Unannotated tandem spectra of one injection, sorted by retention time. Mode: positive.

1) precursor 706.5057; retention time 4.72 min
strong (>30%): 311.2570 706.5144
medium (5-30%): 184.0729 339.2906 547.4768 565.4816 688.4911
weak (<5%): 283.0427 356.0837 431.0760 434.2523 452.2755 521.4427 591.5197

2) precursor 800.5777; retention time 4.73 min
strong (>30%): 782.5668 800.5734
medium (5-30%): 184.0731 641.5143
weak (<5%): 659.5253 764.5231

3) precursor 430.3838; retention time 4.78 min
strong (>30%): 321.3153 395.3520 413.3625 430.3893
medium (5-30%): 303.3058 311.2939 339.3240
weak (<5%): 69.0710 83.0859 95.0856 97.1011 109.1021 123.1177 135.1151

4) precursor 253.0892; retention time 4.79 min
strong (>30%): 59.0628 116.9683 195.0359
medium (5-30%): 134.9791 253.0921
weak (<5%): 88.9381 114.9522 152.9879

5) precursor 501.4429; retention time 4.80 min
strong (>30%): 59.0620 501.4396
medium (5-30%): 441.3017
weak (<5%): 111.0916 195.0329 315.0096 341.1600 466.1027 499.8120

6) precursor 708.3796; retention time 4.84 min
strong (>30%): 708.3787
medium (5-30%): 88.0757 184.0743 621.3131
weak (<5%): 313.2847 339.3311 373.1058 417.2029 509.1779 549.4694 567.4844 567.5085 593.5060 649.4817

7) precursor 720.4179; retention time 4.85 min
strong (>30%): 720.4114
medium (5-30%): 100.1128 184.0727 621.3076
weak (<5%): 185.0771 509.1825 519.4857 535.4633 535.4871 605.5365 605.5637 702.5551 718.0963

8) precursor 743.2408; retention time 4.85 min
strong (>30%): 743.2360
medium (5-30%): 59.0625 500.4432 583.4753 584.4779 683.4973 683.5397 684.4108 684.4736 725.4886 725.5385
weak (<5%): 339.2942 602.5070 726.5113

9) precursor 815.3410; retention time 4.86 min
strong (>30%): 195.0363 815.3334
medium (5-30%): 116.9662 427.0128 603.0302 603.0526 797.6041
weak (<5%): 184.0761 621.0361 621.0607 623.4918 674.5074 797.0582 797.5718

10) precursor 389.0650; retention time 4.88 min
strong (>30%): 116.9683 195.0365
medium (5-30%): 371.0555 389.0690
weak (<5%): 134.9785 152.9891

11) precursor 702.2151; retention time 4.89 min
strong (>30%): 184.0732 341.0184 355.0699 371.1030 429.0874 702.2103
medium (5-30%): 223.0637 266.9969 281.0507 297.0851 445.1175 519.4311 561.4647 667.1871

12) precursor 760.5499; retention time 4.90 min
strong (>30%): 184.0734 601.5175 742.5355
medium (5-30%): 619.5330
weak (<5%): 566.4473 575.4978 758.1407

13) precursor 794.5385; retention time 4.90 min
strong (>30%): 794.5338
medium (5-30%): 184.0726 611.4669 735.4570
weak (<5%): 185.0729 441.9816 511.3792 635.4968 653.4734 653.5651 735.4935 736.5190 776.5036 776.5344

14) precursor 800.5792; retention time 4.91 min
strong (>30%): 782.5668 800.5739
medium (5-30%): 184.0735 641.5115
weak (<5%): 339.2904 341.3055 559.4390 617.5020 623.5074 640.3906 659.5204 682.4435

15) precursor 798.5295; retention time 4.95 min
strong (>30%): 184.0723 615.4952 739.4857 780.5509
medium (5-30%): 639.4989 657.5090

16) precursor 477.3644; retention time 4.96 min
strong (>30%): 59.0627 477.3625
medium (5-30%): 195.0453 442.3322
weak (<5%): 116.9661 460.2910

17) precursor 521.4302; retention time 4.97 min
strong (>30%): 59.0622 195.0368
medium (5-30%): 116.9661 133.0948 299.3070 327.2531 433.9894 461.2589
weak (<5%): 85.0810 327.2454

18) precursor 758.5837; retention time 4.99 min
strong (>30%): 599.5020 617.5147 740.5210
medium (5-30%): 184.0737 339.2910 573.4896
weak (<5%): 311.2580 602.3732 700.4866

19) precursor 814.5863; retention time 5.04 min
strong (>30%): 184.0735 796.5833
medium (5-30%): 337.2752 339.2915 363.2897 625.5126 629.5500 673.5054 755.4655 797.5287
weak (<5%): 361.2752 389.3044 655.5101 779.5211

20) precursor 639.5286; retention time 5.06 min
strong (>30%): 639.5303
medium (5-30%): 59.0624 552.5110 622.3226 622.5035
weak (<5%): 195.0321 311.2555 339.2887 340.2963 510.1809 510.4580 563.5510 604.5212 604.5544

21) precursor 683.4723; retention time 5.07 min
strong (>30%): 59.0620 195.0342 314.2771 350.8598 371.0569 452.9663 488.9483 520.4474 542.4224 624.4156 624.4472
medium (5-30%): 100.1106 494.3907 627.0013

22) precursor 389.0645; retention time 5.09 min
strong (>30%): 195.0359
medium (5-30%): 116.9682 371.0533 389.0633
weak (<5%): 134.9784

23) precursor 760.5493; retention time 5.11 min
strong (>30%): 184.0732 601.5187 742.5357
medium (5-30%): 619.5229 702.5060

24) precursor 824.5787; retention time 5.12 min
strong (>30%): 824.5738
medium (5-30%): 184.0729 641.5109 765.4961 806.5667
weak (<5%): 635.4951 665.4984 680.4632 739.5223 821.9245

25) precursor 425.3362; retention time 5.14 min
strong (>30%): 425.3370
medium (5-30%): 260.9919 295.1986
weak (<5%): 59.0661 88.0789 134.9852 189.1520 195.0383 226.2126 296.1959 369.2439 394.7560 395.2612 407.3515

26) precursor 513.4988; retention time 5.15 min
strong (>30%): 513.5030
medium (5-30%): 59.0624 496.3812
weak (<5%): 59.0793 60.0648 60.0731 95.0682 133.0979 198.2041 270.2584 478.4744

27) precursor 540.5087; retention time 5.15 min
strong (>30%): 453.4400
medium (5-30%): 198.1841 215.2112 281.2960 282.2786 299.3045 540.5093
weak (<5%): 88.0783 133.0856 197.2036 226.2138 254.2464 327.2010 435.4402

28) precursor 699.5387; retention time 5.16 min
strong (>30%): 699.5326
medium (5-30%): 184.0739 516.4725 640.4628
weak (<5%): 146.9796 195.0361 514.4600 514.4931 515.4546 515.4708 516.4086 516.4518 639.4529 664.5314

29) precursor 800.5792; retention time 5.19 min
strong (>30%): 782.5668 800.5775
medium (5-30%): 184.0732
weak (<5%): 641.5103

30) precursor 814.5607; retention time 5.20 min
strong (>30%): 339.2898 361.2755 814.5681
medium (5-30%): 184.0719 779.5133 796.5819 797.5242
weak (<5%): 363.2868 625.5044 629.5483 638.4538 655.5340 756.5513 761.5153

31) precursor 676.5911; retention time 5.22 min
strong (>30%): 184.0737 185.0767
medium (5-30%): 125.0002 658.5356
weak (<5%): 86.0981 674.3735

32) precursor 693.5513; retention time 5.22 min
strong (>30%): 184.0741 693.5527
medium (5-30%): 185.0751 578.5201 578.5349
weak (<5%): 124.9996 186.0820 474.4643 510.4827 578.5832

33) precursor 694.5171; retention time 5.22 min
strong (>30%): 694.5182
medium (5-30%): 184.0740 474.4715 492.4765 579.5352 654.4189 664.9828
weak (<5%): 264.2746 280.2577 448.7859 500.3612 577.5414 628.3888 676.5320

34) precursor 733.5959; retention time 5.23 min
strong (>30%): 184.0734 675.5430

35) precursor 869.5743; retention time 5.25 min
strong (>30%): 675.5442
medium (5-30%): 184.0738 869.5631

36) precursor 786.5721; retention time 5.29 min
strong (>30%): 728.5172 768.5514 786.5809
medium (5-30%): 184.0734 601.5100 627.5312
weak (<5%): 599.5015 600.5043 645.5456

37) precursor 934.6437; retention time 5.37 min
strong (>30%): 934.6377
medium (5-30%): 415.1758 471.2370 527.2994 581.2399 637.2988 675.3512 693.3585 731.4149 749.4254 805.4827
weak (<5%): 619.2925 740.5212 861.5578

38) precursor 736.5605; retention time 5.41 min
strong (>30%): 678.5058
medium (5-30%): 184.0732 595.4700
weak (<5%): 311.2589

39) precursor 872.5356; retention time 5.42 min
strong (>30%): 678.5042 872.5320
medium (5-30%): 184.0728

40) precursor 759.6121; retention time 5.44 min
strong (>30%): 184.0737 701.5593
weak (<5%): 618.5159

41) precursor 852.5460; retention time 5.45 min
strong (>30%): 184.0729 575.5058 834.6010
medium (5-30%): 353.3070 793.5123
weak (<5%): 313.2747 385.2762 792.4871 793.5612 794.5435 799.5170 835.5235 835.5553 849.8329

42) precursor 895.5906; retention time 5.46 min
strong (>30%): 701.5585
medium (5-30%): 184.0735 895.5786

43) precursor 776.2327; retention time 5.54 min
strong (>30%): 355.0697 371.1015 776.2308
medium (5-30%): 184.0731 223.0636 267.0008 281.0518 297.0816 341.0202 429.0889 445.1215 503.1078 593.4523 741.1944

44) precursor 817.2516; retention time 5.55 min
strong (>30%): 817.2580
medium (5-30%): 59.0630 184.0736 339.2908 340.2966 363.2888 364.2953 782.5458 800.5446
weak (<5%): 600.5146 727.5479 757.4396 798.6014 800.6036

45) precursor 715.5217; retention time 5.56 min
strong (>30%): 184.0736 704.5231
medium (5-30%): 146.9806 521.4517 543.4436 656.4247 667.4337 713.2444
weak (<5%): 185.0757 532.4247 532.4523 574.4751 705.5223 705.5528

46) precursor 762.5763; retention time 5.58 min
strong (>30%): 704.5204
medium (5-30%): 184.0735 762.5712

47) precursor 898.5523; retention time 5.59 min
strong (>30%): 704.5205
medium (5-30%): 184.0735 898.5479

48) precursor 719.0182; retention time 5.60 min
strong (>30%): 184.0725 704.5222 711.5374
medium (5-30%): 185.0737 528.4724 543.4437 603.5350 652.4654 652.4966 667.4402 689.5842 711.5663 716.5132 719.0258

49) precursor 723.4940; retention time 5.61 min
strong (>30%): 540.4745 664.4670
medium (5-30%): 184.0726 450.3022 476.3174 540.5087
weak (<5%): 185.0760 186.0820 538.4958

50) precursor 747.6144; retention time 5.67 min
strong (>30%): 184.0737 689.5559
medium (5-30%): 730.5331
weak (<5%): 729.6024 742.5503

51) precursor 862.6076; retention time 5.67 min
strong (>30%): 804.5519
medium (5-30%): 184.0732 602.5212 862.6048
weak (<5%): 626.5224 802.4899

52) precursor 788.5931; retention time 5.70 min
strong (>30%): 730.5361
medium (5-30%): 184.0737 788.5924

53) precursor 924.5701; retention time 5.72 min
strong (>30%): 730.5361
medium (5-30%): 184.0738 924.5649

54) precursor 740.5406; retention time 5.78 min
strong (>30%): 551.5021 599.5001 731.5396 732.5436
medium (5-30%): 184.0729 535.4709 557.4500 681.4448 723.5140 730.5377 733.5444
weak (<5%): 146.9809 185.0783 313.2708

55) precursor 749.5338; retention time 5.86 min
strong (>30%): 577.5181
medium (5-30%): 184.0737 497.3402 691.5725
weak (<5%): 185.0774 313.2709 476.3110 496.3333 564.4968 718.5330 730.5305

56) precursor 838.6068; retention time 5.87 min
strong (>30%): 780.5521
medium (5-30%): 184.0737 653.5395
weak (<5%): 651.5360 652.5444

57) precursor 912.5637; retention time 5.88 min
strong (>30%): 718.5349
medium (5-30%): 184.0732 854.5681 912.5657

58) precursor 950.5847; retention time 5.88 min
strong (>30%): 756.5506
medium (5-30%): 184.0732 950.5773

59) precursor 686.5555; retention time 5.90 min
strong (>30%): 250.2518 506.4935 668.5424 686.5641
medium (5-30%): 184.0726 488.4854 524.4996 545.4690
weak (<5%): 238.2532 264.2710 268.2579 490.4924

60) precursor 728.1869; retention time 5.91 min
strong (>30%): 184.0733 666.4865 703.5714 725.5565
medium (5-30%): 542.4904 544.4895 569.4476 587.4970 668.4931 669.4860 693.4460 704.5635 718.5305
weak (<5%): 719.5277

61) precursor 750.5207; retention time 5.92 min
strong (>30%): 184.0729 565.5178 609.4860
medium (5-30%): 703.5703
weak (<5%): 578.5237 692.5239

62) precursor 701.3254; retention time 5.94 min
strong (>30%): 184.0735
medium (5-30%): 559.4633 560.4790 699.3238
weak (<5%): 683.5787

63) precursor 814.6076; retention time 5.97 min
strong (>30%): 756.5530
medium (5-30%): 184.0736 628.5377 629.5408
weak (<5%): 627.5365

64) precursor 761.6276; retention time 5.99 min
strong (>30%): 184.0736 703.5743

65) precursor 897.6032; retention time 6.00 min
strong (>30%): 703.5746
medium (5-30%): 184.0736 897.6010

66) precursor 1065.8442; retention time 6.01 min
strong (>30%): 703.5759 725.5602 1065.8414
medium (5-30%): 184.0740 666.4788 666.5095 707.5298 709.5416 726.5522 753.5203 806.5633
weak (<5%): 542.4988 753.4780 767.5283

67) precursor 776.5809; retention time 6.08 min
strong (>30%): 635.5027 776.5731
medium (5-30%): 184.0737 591.5334 718.5384
weak (<5%): 774.0863

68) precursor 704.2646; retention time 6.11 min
strong (>30%): 184.0737
medium (5-30%): 185.0769
weak (<5%): 125.0001 563.4945 686.5653

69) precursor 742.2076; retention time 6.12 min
strong (>30%): 184.0733 600.5038 601.5050
medium (5-30%): 571.4723 669.4446 670.4430 706.5366 728.5173 728.5428 729.5180 729.5873 732.5485 733.5475 733.5786

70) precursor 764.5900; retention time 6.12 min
strong (>30%): 623.5018 706.5372
medium (5-30%): 184.0740 337.2743 339.2899

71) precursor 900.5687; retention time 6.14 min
strong (>30%): 706.5388
medium (5-30%): 184.0732 900.5645
weak (<5%): 732.5607

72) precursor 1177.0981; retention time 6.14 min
strong (>30%): 369.3510 404.3892 790.7429
weak (<5%): 386.3783

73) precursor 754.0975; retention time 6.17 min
strong (>30%): 571.4695 695.4596
medium (5-30%): 146.9827 184.0736 549.4907 612.5071 613.5129 732.5510 733.5561 734.5676
weak (<5%): 476.3085

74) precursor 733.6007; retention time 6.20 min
strong (>30%): 184.0730 185.0753
medium (5-30%): 125.0003 184.8510 184.9628 731.2051
weak (<5%): 86.0979 166.0625 184.8667 496.3376 497.3419 550.4888

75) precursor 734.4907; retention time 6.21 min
strong (>30%): 184.0732 185.0760
medium (5-30%): 125.0002 186.0777 732.2039
weak (<5%): 86.0977

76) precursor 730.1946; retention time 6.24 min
strong (>30%): 184.0734
medium (5-30%): 727.5739
weak (<5%): 124.9999 185.0763 589.5119 705.5853 728.5803

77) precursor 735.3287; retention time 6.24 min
strong (>30%): 184.0739 185.0768
medium (5-30%): 186.0781 720.5531 732.5526
weak (<5%): 125.0000 187.0809 733.2067 733.5524

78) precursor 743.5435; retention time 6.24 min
strong (>30%): 732.5516 743.5402
medium (5-30%): 184.0735 549.4903 571.4695 602.5165 695.4624 733.5566
weak (<5%): 146.9827 476.3096 600.5092 601.5039 734.5573 735.5666

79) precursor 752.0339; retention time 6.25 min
strong (>30%): 611.5027
medium (5-30%): 325.2738 752.0311
weak (<5%): 478.3296

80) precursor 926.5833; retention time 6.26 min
strong (>30%): 732.5529
medium (5-30%): 184.0732 926.5802

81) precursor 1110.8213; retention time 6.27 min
strong (>30%): 732.5499 733.5538 1110.8210
medium (5-30%): 184.0714 734.5627 754.5403 755.5402 756.5408 758.5605
weak (<5%): 696.4507 720.5410 721.5441 734.5319 754.5169

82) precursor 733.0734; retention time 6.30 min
strong (>30%): 184.0733
medium (5-30%): 125.0003 184.9635 185.0758
weak (<5%): 86.0979 496.3386 730.2062 731.2063

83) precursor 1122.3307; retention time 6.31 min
strong (>30%): 720.5543 732.5543 754.5320 758.5666 780.5514
medium (5-30%): 184.0728 733.5563 755.5381 759.5800 1122.3259
weak (<5%): 476.3006 571.4692 695.4558 759.5482

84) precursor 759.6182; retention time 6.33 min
strong (>30%): 184.0733 185.0757
medium (5-30%): 125.0005 184.9636 757.1404
weak (<5%): 86.0978 184.8513 523.3564 576.5061

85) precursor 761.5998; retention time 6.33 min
strong (>30%): 184.0737 185.0766 186.0780
weak (<5%): 124.9997 187.0803 620.5316 759.1360 759.5764

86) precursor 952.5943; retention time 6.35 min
strong (>30%): 758.5696
medium (5-30%): 184.0733 952.5963

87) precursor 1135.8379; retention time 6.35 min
strong (>30%): 732.5516 758.5690 759.5710 780.5483
medium (5-30%): 184.0729 720.5510 721.5645 733.5603 746.5721 754.5330 755.5409 781.5547 782.5678 1135.8260

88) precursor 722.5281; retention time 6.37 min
strong (>30%): 184.0738 185.0766
medium (5-30%): 186.0775
weak (<5%): 125.0000 359.2577 364.2607 581.4927 720.2424

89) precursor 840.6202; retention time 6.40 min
strong (>30%): 655.5621 782.5662
medium (5-30%): 184.0732 699.5309
weak (<5%): 600.5013 741.5231

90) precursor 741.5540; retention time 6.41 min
strong (>30%): 600.5049
medium (5-30%): 313.2754 314.2788 599.5034
weak (<5%): 598.5832

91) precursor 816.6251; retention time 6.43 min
strong (>30%): 758.5677
medium (5-30%): 184.0735 816.6165
weak (<5%): 631.5565 675.5294

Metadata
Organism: Homo sapiens
Method: positive mode QTOF
Strain: Huh-7
Material: cultured liver cells
Title: Metabolomics Workbench ST000665 - GNPS - Nonalcoholic fatty liver disease (NAFLD) Studies
